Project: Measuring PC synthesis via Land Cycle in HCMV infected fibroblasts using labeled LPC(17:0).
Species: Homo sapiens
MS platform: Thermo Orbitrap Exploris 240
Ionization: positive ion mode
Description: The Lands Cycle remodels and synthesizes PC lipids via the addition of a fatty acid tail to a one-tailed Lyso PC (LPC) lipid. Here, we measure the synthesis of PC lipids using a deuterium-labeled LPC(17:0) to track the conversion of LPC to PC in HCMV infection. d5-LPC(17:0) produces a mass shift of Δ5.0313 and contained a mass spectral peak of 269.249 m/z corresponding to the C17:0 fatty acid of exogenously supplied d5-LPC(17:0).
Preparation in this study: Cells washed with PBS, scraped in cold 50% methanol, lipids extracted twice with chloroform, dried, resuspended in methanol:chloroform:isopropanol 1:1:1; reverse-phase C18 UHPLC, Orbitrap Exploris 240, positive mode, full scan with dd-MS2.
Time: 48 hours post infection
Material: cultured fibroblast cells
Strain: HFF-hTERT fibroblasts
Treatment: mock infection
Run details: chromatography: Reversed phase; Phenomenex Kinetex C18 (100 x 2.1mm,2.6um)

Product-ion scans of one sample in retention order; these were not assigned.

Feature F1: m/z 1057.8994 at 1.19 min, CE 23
202.0894 ... 100, 502.7844 ... 57, 364.8307 ... 56, 1052.0361 ... 52, 234.2932 ... 52, 407.7800 ... 49, 302.0142 ... 49

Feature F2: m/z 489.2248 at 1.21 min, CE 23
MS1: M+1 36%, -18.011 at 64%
489.2251 ... 100, 181.1950 ... 6, 168.1328 ... 6, 158.8554 ... 5, 104.8553 ... 5, 91.9772 ... 5, 233.9676 ... 5, 112.9186 ... 5, 282.0612 ... 5, 216.0116 ... 5,
290.1263 ... 5, 228.9700 ... 4, 104.0433 ... 4

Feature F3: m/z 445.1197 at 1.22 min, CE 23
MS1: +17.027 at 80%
359.0276 ... 100, 118.8567 ... 92, 83.0740 ... 87, 87.9874 ... 83

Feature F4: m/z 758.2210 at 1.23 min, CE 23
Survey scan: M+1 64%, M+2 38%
299.0616 ... 100, 429.0883 ... 75, 503.1060 ... 68, 355.0698 ... 60, 359.0275 ... 43, 415.0361 ... 42, 281.0509 ... 42, 239.0951 ... 26, 221.0848 ... 20, 341.0182 ... 16,
225.0429 ... 13, 149.0453 ... 11, 167.0556 ... 11, 202.0895 ... 10, 295.1037 ... 10, 228.9684 ... 9, 430.0863 ... 7, 82.9451 ... 7, 587.9349 ... 6, 735.9268 ... 6,
80.9479 ... 6, 347.0620 ... 6, 208.8534 ... 6, 91.0573 ... 6

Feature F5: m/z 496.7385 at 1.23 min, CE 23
228.9620 ... 100, 412.0349 ... 90, 457.2137 ... 84, 324.1465 ... 80

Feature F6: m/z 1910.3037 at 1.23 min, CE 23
1733.2701 ... 100, 1141.3018 ... 87, 1078.6705 ... 76, 1231.6445 ... 74, 1156.0404 ... 73, 688.3863 ... 72, 571.5768 ... 68, 718.3776 ... 66, 471.8579 ... 66, 204.0038 ... 66,
813.7548 ... 65, 603.7123 ... 64, 243.7844 ... 63, 313.1053 ... 63, 280.2953 ... 54

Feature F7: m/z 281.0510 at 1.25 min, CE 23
281.0517 ... 100, 202.0894 ... 77, 54.0445 ... 38, 226.7693 ... 34

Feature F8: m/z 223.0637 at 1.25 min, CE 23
223.0638 ... 100, 54.9534 ... 25, 109.0788 ... 24, 83.0857 ... 24, 150.1053 ... 23, 166.0751 ... 23, 144.1497 ... 23, 154.9247 ... 22

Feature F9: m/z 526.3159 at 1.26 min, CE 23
202.0895 ... 100, 281.1852 ... 53, 212.2007 ... 50, 112.8977 ... 47

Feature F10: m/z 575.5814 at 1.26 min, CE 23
103.9535 ... 100, 407.0325 ... 97, 222.2718 ... 96, 229.1099 ... 88, 126.1285 ... 84

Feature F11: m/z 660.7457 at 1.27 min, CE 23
196.9079 ... 100, 638.4861 ... 100, 481.0676 ... 95, 251.9911 ... 88, 236.8370 ... 88, 327.6857 ... 83, 143.1473 ... 79, 201.0694 ... 79

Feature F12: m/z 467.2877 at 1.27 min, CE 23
202.0895 ... 100, 166.1869 ... 59, 253.3141 ... 56, 103.1289 ... 56, 439.5015 ... 56, 120.0482 ... 53, 350.6831 ... 53

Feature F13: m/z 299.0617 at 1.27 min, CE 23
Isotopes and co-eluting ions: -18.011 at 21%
202.0895 ... 100, 106.1342 ... 52, 225.2432 ... 51, 130.1208 ... 50, 228.9602 ... 50, 69.0993 ... 49, 84.9070 ... 49, 294.0244 ... 48, 68.8860 ... 47, 74.9723 ... 45

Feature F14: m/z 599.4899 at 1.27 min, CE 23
257.8661 ... 100, 407.0194 ... 98, 228.9715 ... 81, 103.0510 ... 79, 186.0269 ... 75, 174.9428 ... 75, 125.9556 ... 75, 141.0378 ... 74, 267.7799 ... 71, 468.2172 ... 70

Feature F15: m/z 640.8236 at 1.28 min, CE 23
202.0775 ... 100, 246.2509 ... 22, 246.2674 ... 21, 481.6638 ... 17

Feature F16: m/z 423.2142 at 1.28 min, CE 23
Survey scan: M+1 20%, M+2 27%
423.2141 ... 100, 202.0782 ... 27, 228.9614 ... 7, 228.9737 ... 7, 290.1306 ... 6, 326.9398 ... 5, 80.0238 ... 5, 326.9163 ... 5, 235.7529 ... 5, 87.0672 ... 5,
171.8248 ... 5

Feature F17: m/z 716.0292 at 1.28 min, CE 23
202.0782 ... 100, 228.9594 ... 22, 80.9479 ... 20, 228.9731 ... 17, 624.3804 ... 15, 333.8313 ... 15, 93.9102 ... 14, 273.1040 ... 14, 203.0817 ... 14, 273.8087 ... 14

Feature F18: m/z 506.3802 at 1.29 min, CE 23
202.0780 ... 100, 93.9148 ... 22, 419.6585 ... 21, 229.0203 ... 20, 351.2039 ... 19, 224.1512 ... 19, 72.9382 ... 18, 263.8133 ... 18, 199.9313 ... 18, 120.1321 ... 17,
219.9662 ... 17, 75.1039 ... 17

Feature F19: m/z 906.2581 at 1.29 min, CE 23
202.0787 ... 100, 355.0704 ... 44, 429.0886 ... 41, 450.0802 ... 28, 239.0952 ... 26, 741.9235 ... 24, 809.9246 ... 24, 610.8021 ... 24, 829.9071 ... 23, 603.5446 ... 21,
770.5567 ... 21, 129.1488 ... 20

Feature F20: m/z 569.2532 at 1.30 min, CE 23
202.0777 ... 100, 239.8166 ... 23, 255.1256 ... 20, 377.3360 ... 20, 170.9818 ... 20, 192.2455 ... 20, 228.9599 ... 19, 522.3955 ... 19, 81.8882 ... 17, 233.9701 ... 17

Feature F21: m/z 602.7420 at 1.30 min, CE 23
202.0777 ... 100, 248.1730 ... 27, 203.0859 ... 25, 65.9074 ... 25, 553.5103 ... 24, 88.9785 ... 24, 416.2206 ... 21, 545.8755 ... 21, 573.9933 ... 21

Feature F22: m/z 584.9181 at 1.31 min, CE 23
202.0779 ... 100, 323.3050 ... 27, 203.0849 ... 26, 514.0837 ... 24, 390.0456 ... 24, 182.0813 ... 23, 495.0741 ... 21, 170.8016 ... 21

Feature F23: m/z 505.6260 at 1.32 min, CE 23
202.0781 ... 100, 257.8913 ... 20, 417.0312 ... 18, 299.0624 ... 16, 188.0884 ... 15, 437.1286 ... 15, 360.7516 ... 15, 56.9589 ... 14

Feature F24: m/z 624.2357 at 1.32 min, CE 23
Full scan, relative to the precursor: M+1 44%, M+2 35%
77.0938 ... 100, 578.3257 ... 99, 490.2502 ... 98, 502.6672 ... 97, 162.8128 ... 95, 538.5234 ... 94, 90.0603 ... 87

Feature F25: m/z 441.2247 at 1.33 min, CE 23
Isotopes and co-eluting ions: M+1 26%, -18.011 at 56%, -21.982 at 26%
441.2243 ... 100, 228.9619 ... 4, 279.0448 ... 3, 371.6773 ... 3, 241.9437 ... 3

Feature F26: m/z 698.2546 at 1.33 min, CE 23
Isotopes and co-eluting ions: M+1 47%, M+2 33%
505.9360 ... 100, 174.0703 ... 78, 605.2034 ... 76, 305.0061 ... 76, 268.0006 ... 76, 453.4260 ... 75, 111.9589 ... 74, 110.0507 ... 72, 420.0541 ... 71, 106.9668 ... 70

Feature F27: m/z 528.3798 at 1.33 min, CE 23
124.9944 ... 100, 104.0174 ... 84, 59.0664 ... 81, 155.8560 ... 80, 114.0912 ... 80, 220.2634 ... 75, 92.8630 ... 75, 470.1767 ... 72, 143.9709 ... 72, 195.1047 ... 70,
189.9118 ... 70

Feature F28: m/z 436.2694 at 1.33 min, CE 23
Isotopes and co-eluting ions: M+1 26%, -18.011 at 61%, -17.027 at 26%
88.9784 ... 100, 308.1071 ... 86, 291.9217 ... 82, 297.3361 ... 81, 75.9482 ... 72

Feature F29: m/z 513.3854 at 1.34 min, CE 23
114.0914 ... 100, 228.9598 ... 60, 113.9278 ... 56, 186.1917 ... 56, 437.9863 ... 56, 97.0458 ... 54, 159.0264 ... 54, 77.9347 ... 50

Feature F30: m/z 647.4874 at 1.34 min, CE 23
163.5407 ... 100, 73.0441 ... 99, 71.3259 ... 93, 112.3151 ... 93, 97.3189 ... 85

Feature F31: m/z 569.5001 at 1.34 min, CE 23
114.0915 ... 100, 228.9644 ... 58, 523.9224 ... 58, 408.3059 ... 53, 330.4084 ... 51, 208.9209 ... 48, 69.9292 ... 48, 268.2068 ... 47, 312.7932 ... 47, 525.0733 ... 47,
115.8464 ... 46, 77.0310 ... 44

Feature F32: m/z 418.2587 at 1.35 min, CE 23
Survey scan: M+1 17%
228.9655 ... 100, 335.7863 ... 97, 97.8863 ... 93, 341.3233 ... 88, 119.0603 ... 83, 224.2258 ... 82, 348.2907 ... 76

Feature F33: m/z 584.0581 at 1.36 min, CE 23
202.0894 ... 100, 228.9690 ... 53, 91.0229 ... 45, 128.9209 ... 44, 73.0596 ... 43

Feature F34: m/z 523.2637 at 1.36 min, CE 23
113.0059 ... 100, 214.0439 ... 89, 245.9303 ... 87, 494.3274 ... 87, 293.6887 ... 86, 463.4254 ... 86, 279.7386 ... 79

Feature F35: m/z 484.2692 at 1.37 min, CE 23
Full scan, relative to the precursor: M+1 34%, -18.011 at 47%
484.2751 ... 100, 133.8971 ... 32, 261.0741 ... 28, 218.2697 ... 27, 141.1597 ... 27, 120.9767 ... 23

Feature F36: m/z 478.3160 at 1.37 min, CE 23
160.8513 ... 100, 228.9686 ... 100, 99.9561 ... 85, 421.2142 ... 82, 153.9663 ... 74, 329.2101 ... 72, 61.0181 ... 70, 295.1503 ... 68, 98.9767 ... 67, 359.3781 ... 67,
454.1882 ... 66

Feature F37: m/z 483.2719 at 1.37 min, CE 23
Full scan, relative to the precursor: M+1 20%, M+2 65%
483.2712 ... 100, 114.0912 ... 14, 205.7793 ... 9, 116.0963 ... 9, 122.8578 ... 8, 149.9915 ... 8, 407.2276 ... 8, 317.9812 ... 8, 83.0957 ... 7, 152.1900 ... 7

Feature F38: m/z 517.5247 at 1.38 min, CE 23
202.0895 ... 100, 114.0916 ... 78, 122.8926 ... 65, 343.9786 ... 59, 217.0141 ... 57, 470.9807 ... 48, 194.8124 ... 46

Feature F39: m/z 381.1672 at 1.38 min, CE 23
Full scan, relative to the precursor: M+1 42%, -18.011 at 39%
381.1673 ... 100, 128.8750 ... 6, 54.8912 ... 6, 96.1306 ... 5, 180.8373 ... 5, 151.9806 ... 5

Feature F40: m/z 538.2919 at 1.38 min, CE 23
228.9654 ... 100, 78.9662 ... 56, 522.4177 ... 55, 301.3464 ... 51
